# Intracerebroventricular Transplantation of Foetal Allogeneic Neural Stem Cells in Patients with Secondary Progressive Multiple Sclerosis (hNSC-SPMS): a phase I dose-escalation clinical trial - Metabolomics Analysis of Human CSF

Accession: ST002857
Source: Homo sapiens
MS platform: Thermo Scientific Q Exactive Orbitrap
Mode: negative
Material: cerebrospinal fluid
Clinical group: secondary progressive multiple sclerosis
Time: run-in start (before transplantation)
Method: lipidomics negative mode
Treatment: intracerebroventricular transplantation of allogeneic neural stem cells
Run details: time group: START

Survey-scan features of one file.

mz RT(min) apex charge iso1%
325.1847 4.53 8.2e4 - -
478.2172 4.53 1.2e4 - -
633.0357 4.53 1.0e4 - -
207.1386 4.53 1.0e4 - -
171.0142 4.53 9.9e3 - -
243.0535 4.53 8.7e3 - -
239.2015 4.53 8.6e3 - -
320.9904 4.53 8.3e3 - -
489.2495 4.53 2.7e4 - -
282.2523 4.53 1.0e4 - -
413.2224 4.53 9.7e3 - -
773.6346 4.53 8.4e3 - -
205.0005 4.53 7.6e3 - -
459.3276 4.53 7.1e3 - -
263.9501 4.54 3.6e4 - -
290.9694 4.54 1.2e4 - -
167.8336 4.54 1.2e4 - -
473.2185 4.54 1.0e4 - -
191.0820 4.54 7.4e3 - -
214.1891 4.55 8.6e3 - -
166.8346 4.55 8.5e3 - -
413.1551 4.55 6.1e4 1 24
454.1722 4.55 1.3e4 - -
231.1432 4.55 1.1e4 - -
270.2524 4.55 1.1e4 - -
279.2334 4.55 1.0e4 - -
321.0507 4.55 9.5e3 - -
215.0924 4.55 8.3e3 - -
285.2710 4.56 1.3e4 - -
357.1416 4.56 1.2e4 - -
353.2006 4.56 9.4e3 - -
234.1249 4.56 8.3e3 - -
128.0341 4.56 8.2e3 - -
479.2558 4.57 1.4e4 - -
719.3443 4.57 1.7e4 - -
205.0899 4.57 1.4e4 - -
159.9045 4.57 8.9e3 - -
236.9851 4.57 8.0e3 - -
241.1194 4.57 7.7e3 - -
167.0193 4.57 7.7e3 - -
288.0310 4.58 7.4e4 - -
225.9264 4.58 6.1e4 - -
126.9039 4.58 3.5e4 - -
469.0297 4.58 2.8e4 - -
567.0064 4.58 1.9e4 - -
649.0102 4.58 1.4e4 - -
320.9982 4.58 1.2e4 - -
582.9806 4.58 9.0e3 - -
292.0257 4.58 8.5e3 - -
495.2162 4.58 8.0e3 - -
437.2090 4.59 3.8e4 - -
511.2341 4.59 2.1e4 - -
485.0038 4.59 2.0e4 - -
567.2970 4.59 1.7e4 - -
425.2767 4.59 9.9e3 - -
534.3546 4.59 9.1e3 - -
695.3000 4.59 8.7e3 - -
135.0440 4.59 8.5e3 - -
257.1760 4.59 7.8e3 - -
375.1817 4.60 7.8e4 - -
165.0581 4.60 1.7e4 - -
615.2969 4.60 8.9e3 - -
297.1532 4.60 4.1e4 - -
240.9688 4.60 7.2e3 - -
159.9780 4.60 7.0e3 - -
222.9520 4.61 2.1e4 - -
385.1728 4.61 8.7e3 - -
153.0217 4.61 7.7e3 - -
243.1603 4.61 7.4e3 - -
719.1497 4.62 9.2e3 - -
187.1333 4.62 8.3e3 - -
142.0499 4.62 7.8e3 - -
183.1384 4.62 7.3e3 - -
320.9903 4.63 9.3e3 - -
232.9753 4.63 8.8e3 - -
391.1920 4.63 8.4e3 - -
203.9904 4.63 7.6e3 - -
166.8345 4.64 8.6e3 - -
468.2893 4.64 9.5e3 - -
289.0324 4.64 9.5e3 - -
245.9839 4.64 8.1e3 - -
512.2372 4.64 7.6e3 - -
761.3913 4.65 1.6e4 1 60
239.1588 4.65 1.3e4 - -
330.2918 4.65 9.5e3 - -
302.1480 4.66 1.7e4 - -
527.2564 4.66 1.6e4 - -
701.5404 4.66 1.2e4 - -
241.1193 4.66 9.9e3 - -
413.2223 4.66 9.5e3 - -
633.0360 4.66 9.2e3 - -
680.5505 4.66 8.8e3 - -
438.1772 4.67 1.4e4 - -
159.1017 4.68 1.1e4 - -
195.9327 4.68 3.7e4 - -
152.9356 4.68 2.1e4 - -
183.9303 4.68 2.0e4 - -
275.0454 4.68 1.0e4 - -
429.1241 4.68 7.9e3 - -
194.9551 4.69 3.6e4 - -
